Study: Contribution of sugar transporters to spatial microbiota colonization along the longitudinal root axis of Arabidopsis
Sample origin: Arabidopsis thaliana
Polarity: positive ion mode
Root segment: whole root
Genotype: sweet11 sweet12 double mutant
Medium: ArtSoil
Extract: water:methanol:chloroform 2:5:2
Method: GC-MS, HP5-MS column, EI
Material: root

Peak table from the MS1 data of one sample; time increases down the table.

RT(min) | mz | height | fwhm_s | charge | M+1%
13.87 | 206.0 | 2.7e3 | 3 | - | -
13.88 | 295.1 | 2.7e3 | 3 | - | -
13.89 | 221.1 | 1.6e4 | 2 | - | -
13.89 | 341.0 | 1.2e4 | 2 | 1 | 36
13.89 | 281.0 | 8.7e3 | 2 | - | -
13.89 | 401.0 | 5.5e3 | 2 | 1 | 40
13.89 | 222.0 | 4.6e3 | 2 | - | -
13.89 | 266.9 | 3.2e3 | 3 | 1 | 29
13.89 | 282.0 | 3.1e3 | 3 | - | -
13.89 | 355.1 | 1.7e4 | 2 | 1 | 38
13.89 | 431.1 | 8.9e3 | 2 | 1 | 34
13.89 | 324.9 | 2.8e3 | 2 | 1 | 36
13.89 | 223.0 | 2.7e3 | 3 | - | -
13.89 | 459.0 | 2.5e3 | 4 | 1 | 43
13.89 | 207.0 | 8.3e3 | 3 | - | -
13.91 | 118.1 | 3.8e3 | 3 | - | -
13.92 | 246.0 | 2.8e3 | 2 | - | -
13.92 | 315.0 | 2.6e3 | 2 | - | -
13.92 | 227.0 | 2.9e3 | 2 | - | -
13.93 | 299.0 | 5.9e3 | 2 | 1 | 27
13.96 | 199.1 | 1.0e4 | 3 | - | -
13.96 | 102.0 | 2.6e3 | 7 | - | -
13.96 | 109.0 | 2.6e3 | 4 | - | -
13.97 | 200.1 | 3.6e3 | 3 | - | -
13.97 | 175.0 | 3.3e3 | 5 | - | -
13.97 | 174.1 | 1.0e4 | 2 | - | -
13.97 | 217.1 | 2.2e4 | 4 | - | -
13.97 | 142.1 | 1.6e4 | 2 | - | -
13.97 | 218.1 | 7.6e3 | 4 | - | -
13.97 | 189.0 | 6.4e3 | 4 | - | -
13.97 | 203.1 | 2.7e3 | 4 | - | -
13.98 | 243.0 | 2.5e3 | 5 | - | -
13.99 | 157.1 | 1.2e4 | 2 | 1 | 20
13.99 | 256.1 | 8.6e3 | 2 | - | -
14.00 | 292.1 | 8.5e3 | 2 | 1 | 29
14.00 | 117.0 | 1.3e4 | 3 | - | -
14.00 | 184.0 | 5.8e3 | 4 | - | -
14.00 | 333.1 | 1.3e4 | 2 | - | -
14.00 | 72.1 | 7.1e3 | 3 | - | -
14.00 | 219.1 | 4.8e3 | 4 | - | -
14.00 | 230.1 | 2.5e3 | 3 | - | -
14.01 | 129.0 | 1.8e4 | 3 | - | -
14.01 | 143.0 | 9.4e3 | 3 | - | -
14.01 | 319.1 | 8.3e3 | 2 | 1 | 31
14.01 | 67.0 | 8.2e3 | 2 | - | -
14.01 | 185.0 | 7.7e3 | 2 | - | -
14.01 | 115.0 | 7.2e3 | 2 | - | -
14.01 | 116.0 | 5.0e3 | 3 | - | -
14.01 | 190.0 | 5.0e3 | 2 | - | -
14.01 | 334.1 | 4.9e3 | 2 | - | -
14.01 | 135.0 | 3.3e3 | 3 | - | -
14.01 | 305.1 | 2.4e4 | 2 | 1 | 31
14.01 | 257.0 | 2.4e4 | 2 | 1 | 27
14.01 | 133.0 | 2.0e4 | 2 | - | -
14.01 | 221.1 | 1.8e4 | 3 | 1 | 24
14.01 | 231.1 | 1.4e4 | 2 | 1 | 27
14.01 | 285.0 | 9.4e3 | 2 | 1 | 24
14.01 | 303.1 | 7.9e3 | 2 | 1 | 34
14.01 | 301.1 | 6.9e3 | 2 | 1 | 34
14.01 | 215.0 | 5.8e3 | 2 | - | -
14.01 | 245.1 | 5.3e3 | 3 | - | -
14.01 | 171.0 | 4.0e3 | 3 | - | -
14.01 | 99.0 | 3.9e3 | 2 | - | -
14.01 | 163.0 | 3.6e3 | 2 | - | -
14.01 | 141.0 | 3.6e3 | 3 | - | -
14.01 | 331.1 | 3.4e3 | 2 | - | -
14.01 | 201.0 | 3.2e3 | 4 | - | -
14.01 | 169.0 | 2.6e3 | 3 | - | -
14.01 | 229.1 | 7.9e3 | 2 | - | -
14.01 | 207.0 | 6.9e3 | 4 | 1 | 23
14.01 | 111.0 | 3.0e3 | 2 | - | -
14.03 | 281.0 | 2.7e3 | 6 | - | -
14.07 | 242.2 | 3.7e3 | 2 | - | -
14.07 | 110.0 | 3.0e3 | 2 | - | -
14.08 | 129.0 | 8.5e3 | 3 | - | -
14.08 | 132.0 | 9.3e3 | 2 | - | -
14.08 | 145.0 | 6.3e3 | 2 | - | -
14.08 | 160.1 | 5.8e3 | 2 | - | -
14.08 | 201.0 | 2.6e3 | 3 | - | -
14.09 | 117.0 | 2.2e4 | 4 | - | -
14.09 | 285.2 | 2.1e4 | 2 | 1 | 31
14.09 | 218.1 | 9.5e3 | 3 | - | -
14.09 | 204.1 | 6.8e3 | 3 | - | -
14.09 | 230.0 | 3.2e3 | 1 | - | -
14.10 | 191.1 | 7.6e3 | 3 | - | -
14.11 | 118.1 | 1.7e4 | 3 | - | -
14.11 | 224.1 | 1.4e4 | 2 | 1 | 20
14.11 | 209.1 | 1.3e4 | 3 | - | -
14.11 | 119.0 | 4.6e3 | 3 | - | -
14.11 | 231.1 | 4.3e3 | 3 | - | -
14.11 | 179.0 | 4.0e3 | 3 | - | -
14.11 | 178.0 | 2.7e3 | 3 | - | -
14.11 | 193.0 | 2.5e3 | 3 | - | -
14.11 | 194.0 | 5.0e3 | 3 | - | -
14.11 | 189.0 | 4.7e3 | 4 | - | -
14.11 | 210.1 | 3.7e3 | 2 | - | -
14.11 | 219.1 | 5.2e3 | 3 | - | -
14.12 | 254.1 | 3.6e3 | 2 | - | -
14.12 | 292.1 | 1.3e4 | 2 | - | -
14.12 | 333.1 | 1.1e4 | 2 | - | -
